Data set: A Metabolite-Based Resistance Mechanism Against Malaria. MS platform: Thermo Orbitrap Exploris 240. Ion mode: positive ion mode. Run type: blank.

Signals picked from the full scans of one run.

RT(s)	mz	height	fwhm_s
13	144.1016	1.0e4	17
14	393.3382	9.9e4	39
14	173.0781	2.3e4	40
14	286.9053	1.5e4	25
14	187.2246	1.3e4	41
14	103.0863	1.3e4	41
14	328.1958	9.5e3	24
15	228.0071	2.9e4	29
15	285.9079	2.3e4	33
15	187.9839	1.5e4	42
15	90.9764	1.0e4	28
15	325.9368	9.6e3	7
15	233.0781	9.6e3	13
16	421.3345	1.2e4	13
16	228.1590	1.0e4	10
16	291.2524	9.1e3	21
17	193.1430	1.4e4	41
17	215.9828	1.5e4	36
17	190.9569	1.0e4	34
17	401.2614	9.1e3	6
18	332.3175	2.0e4	23
18	171.1206	1.3e4	37
18	222.0976	9.6e3	9
19	135.0801	1.1e4	16
19	101.0594	9.6e3	12
19	249.2056	9.4e3	9
21	126.0547	1.2e4	36
21	286.2371	1.0e4	22
22	230.2473	9.6e3	37
22	496.3834	9.4e3	34
23	234.2212	1.2e4	37
23	269.2582	1.1e4	27
23	152.1067	9.5e3	31
24	494.8106	2.6e4	20
24	110.0710	1.2e4	34
24	425.2864	1.2e4	37
25	210.1346	1.6e4	41
25	183.0777	1.1e4	33
25	832.2383	1.0e4	20
25	128.1067	9.3e3	15
26	546.8749	1.1e4	9
26	211.1437	1.0e4	33
26	466.3727	1.0e4	7
26	87.0550	9.5e3	22
27	702.5345	9.5e3	5
27	268.1036	9.4e3	18
28	142.0972	9.2e3	22
29	214.1434	1.1e4	22
29	144.1016	1.1e4	17
29	408.2584	9.9e3	23
29	585.4750	9.4e3	19
29	169.0968	9.1e3	12
30	117.1020	1.1e4	39
30	215.1749	1.1e4	20
30	188.9572	1.1e4	33
30	195.1375	9.6e3	16
31	332.3198	1.7e4	11
31	288.1570	1.6e4	38
31	192.1590	1.1e4	18
31	500.3782	9.6e3	20
31	183.1488	9.1e3	8
32	394.3417	2.3e4	37
33	393.2968	1.3e4	36
33	225.1263	1.1e4	34
33	348.3253	9.5e3	8
33	91.0056	9.1e3	7
34	256.2266	1.4e4	40
34	206.9135	1.3e4	29
35	502.8487	1.1e4	14
35	162.9066	1.0e4	18
36	113.0707	1.2e4	36
36	281.1954	1.2e4	40
37	433.2829	1.1e4	16
37	342.2476	9.5e3	12
38	296.1698	1.1e4	13
38	102.0547	9.4e3	5
39	440.3571	1.1e4	40
39	338.2167	9.8e3	14
41	181.1695	1.2e4	36
42	332.3436	1.8e4	25
42	109.1009	1.3e4	37
42	124.0754	1.1e4	19
43	572.3930	8.2e4	5
43	721.5053	7.3e4	5
43	850.2492	5.1e4	4
43	371.1003	1.0e5	4
43	750.4055	9.9e4	6
43	463.1296	9.4e4	4
43	480.1563	8.9e4	5
43	593.4406	6.3e4	5
43	685.4341	5.3e4	5
43	579.4251	4.5e4	8
43	448.2895	3.4e4	5
44	403.2318	1.0e5	4
44	623.4512	9.7e4	5
44	133.0986	9.6e4	5
44	319.1896	9.2e4	5
44	667.4777	8.3e4	4
44	601.4381	7.9e4	6
44	516.3307	7.6e4	5
